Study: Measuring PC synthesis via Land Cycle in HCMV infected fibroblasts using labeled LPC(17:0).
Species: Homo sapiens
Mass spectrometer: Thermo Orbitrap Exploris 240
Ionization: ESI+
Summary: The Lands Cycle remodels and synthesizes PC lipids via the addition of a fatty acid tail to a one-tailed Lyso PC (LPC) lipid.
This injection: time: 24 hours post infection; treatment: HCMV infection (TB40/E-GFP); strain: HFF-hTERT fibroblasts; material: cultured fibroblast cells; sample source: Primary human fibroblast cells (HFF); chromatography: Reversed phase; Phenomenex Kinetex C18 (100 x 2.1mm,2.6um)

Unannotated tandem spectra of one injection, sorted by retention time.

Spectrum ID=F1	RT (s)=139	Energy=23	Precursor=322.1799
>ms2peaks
80.9477; 2
127.1311; 3
205.1665; 3
231.1260; 3
248.9398; 3
285.0142; 3
294.1851; 7
304.1706; 3
322.1800; 100

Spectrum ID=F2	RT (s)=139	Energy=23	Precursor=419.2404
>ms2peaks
66.0939; 1
80.9479; 1
203.0858; 1
265.9077; 1
363.1744; 1
400.9932; 1
419.2402; 100

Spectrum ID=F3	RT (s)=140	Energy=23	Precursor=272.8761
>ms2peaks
90.9293; 17
102.9615; 16
144.8157; 13
148.1760; 15
159.2052; 15
202.0775; 100
203.0833; 17

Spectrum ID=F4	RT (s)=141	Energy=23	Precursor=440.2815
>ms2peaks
60.0552; 7
124.9111; 8
141.8309; 8
219.8164; 7
311.1295; 100
440.2797; 9

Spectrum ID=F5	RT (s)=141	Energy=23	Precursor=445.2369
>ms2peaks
83.9134; 2
148.1728; 2
202.0779; 13
203.0813; 2
341.7806; 2
445.2365; 100

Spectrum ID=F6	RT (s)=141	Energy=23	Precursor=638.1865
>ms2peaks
80.9478; 65
82.0929; 56
82.8756; 50
87.9842; 58
144.1398; 63
160.1795; 52
228.9611; 84
353.4223; 57
365.1711; 66
402.2082; 57
480.8593; 55
621.1632; 100

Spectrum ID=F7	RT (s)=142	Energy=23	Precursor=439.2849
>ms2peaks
102.1076; 20
104.1339; 24
228.9658; 29
310.1332; 100
424.9498; 38

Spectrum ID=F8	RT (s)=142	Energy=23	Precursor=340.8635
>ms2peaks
52.0359; 35
66.8988; 32
73.0786; 45
80.9479; 100
112.1241; 36
119.9621; 35
173.0964; 68
179.1066; 35
202.0893; 69

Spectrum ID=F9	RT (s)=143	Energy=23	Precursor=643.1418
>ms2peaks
80.9478; 4
153.9014; 3
241.8355; 3
337.1095; 3
356.4373; 3
489.9270; 4
555.3685; 4
599.6707; 3
643.1415; 100

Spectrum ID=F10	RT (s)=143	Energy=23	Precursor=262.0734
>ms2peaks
72.0118; 4
166.0695; 5
202.0892; 9
226.9350; 4
262.0735; 100

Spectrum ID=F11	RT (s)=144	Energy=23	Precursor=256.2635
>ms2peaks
228.9688; 1
256.2633; 100

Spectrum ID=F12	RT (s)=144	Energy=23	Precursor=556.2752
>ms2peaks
80.9481; 73
84.0859; 49
202.0892; 100
210.9921; 52
228.9710; 62
424.3985; 53
480.8725; 52

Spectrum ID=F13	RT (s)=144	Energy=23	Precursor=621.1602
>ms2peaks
80.9477; 3
149.0231; 2
179.8888; 1
193.0493; 7
228.9611; 2
543.9097; 2
577.1333; 12
621.1590; 100

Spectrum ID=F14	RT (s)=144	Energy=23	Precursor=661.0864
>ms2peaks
79.8720; 3
110.9260; 4
147.8701; 3
149.8582; 4
150.0983; 4
180.9292; 3
283.0027; 4
382.1983; 4
432.7336; 4
461.3055; 4
489.7016; 3
498.1240; 4
544.0541; 4
661.0859; 100

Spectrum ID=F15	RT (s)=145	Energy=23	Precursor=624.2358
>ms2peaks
73.8958; 56
80.9480; 58
92.9107; 51
109.8847; 53
165.8549; 48
202.0893; 100
211.0014; 50
385.1479; 45

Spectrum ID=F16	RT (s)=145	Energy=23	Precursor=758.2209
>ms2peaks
80.9479; 12
149.0452; 14
179.0929; 6
202.0891; 12
221.0845; 26
225.0432; 13
228.9740; 6
239.0375; 6
239.0955; 21
281.0506; 46
299.0618; 100
328.0050; 6
341.0179; 13
355.0695; 44
359.0287; 28
415.0372; 46
429.0881; 60
503.1080; 57

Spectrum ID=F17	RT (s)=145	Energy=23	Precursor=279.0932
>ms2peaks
50.9405; 4
56.0803; 4
60.0661; 4
228.9682; 8
279.0929; 100

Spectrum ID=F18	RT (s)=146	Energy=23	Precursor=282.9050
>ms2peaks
67.9103; 96
88.1238; 94
91.9489; 89
99.0157; 86
100.0497; 100
264.9706; 96

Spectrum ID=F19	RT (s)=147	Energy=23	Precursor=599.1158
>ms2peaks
371.0608; 1
599.1149; 100

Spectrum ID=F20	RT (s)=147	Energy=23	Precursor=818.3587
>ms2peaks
109.0753; 11
113.0597; 100
202.0659; 19
202.0892; 21
274.3429; 12
324.7711; 12
414.1777; 10
729.3106; 16

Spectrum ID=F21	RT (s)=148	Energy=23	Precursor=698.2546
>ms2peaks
75.2438; 67
75.9467; 62
80.4177; 64
139.5527; 57
144.3126; 63
173.5395; 54
295.1030; 100
355.5351; 59
678.8141; 59

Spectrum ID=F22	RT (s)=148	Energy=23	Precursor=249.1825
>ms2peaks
58.0817; 2
184.1087; 2
206.0552; 2
239.2333; 2
249.1823; 100

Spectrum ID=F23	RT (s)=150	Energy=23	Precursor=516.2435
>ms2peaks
56.1022; 2
79.9364; 2
83.8069; 2
156.7862; 2
175.6036; 2
336.4916; 2
382.8725; 2
516.2427; 100

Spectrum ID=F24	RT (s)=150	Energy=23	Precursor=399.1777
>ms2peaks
80.9478; 6
89.9804; 4
110.9297; 4
112.0700; 3
141.8900; 3
399.1775; 100

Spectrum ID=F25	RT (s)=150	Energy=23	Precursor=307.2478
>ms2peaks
126.9479; 90
131.1044; 100
177.9041; 98
225.0486; 99

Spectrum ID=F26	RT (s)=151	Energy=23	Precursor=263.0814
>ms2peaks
202.0657; 2
212.7863; 1
223.8492; 1
263.0813; 100

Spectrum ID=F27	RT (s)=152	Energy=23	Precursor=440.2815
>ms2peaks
71.0133; 11
80.9478; 12
92.9473; 11
116.9615; 11
120.0081; 11
162.9397; 10
200.1972; 10
200.9927; 13
311.1296; 100
319.3005; 14
440.2780; 17

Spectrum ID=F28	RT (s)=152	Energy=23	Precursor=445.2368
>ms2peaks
50.9644; 3
65.0967; 4
80.9479; 5
153.1141; 3
295.1779; 3
301.0519; 4
440.4950; 3
445.2365; 100

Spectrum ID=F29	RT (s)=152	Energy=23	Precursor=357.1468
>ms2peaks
56.0814; 4
65.9745; 3
87.0930; 4
209.7518; 4
287.0081; 4
329.9688; 3
352.7190; 4
357.1470; 100

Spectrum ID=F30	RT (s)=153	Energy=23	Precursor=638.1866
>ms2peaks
80.9480; 100
189.8639; 72
220.1966; 70
228.9644; 99
301.3429; 66
303.2428; 61
321.6659; 63
322.7201; 69
375.7484; 67
484.8274; 72
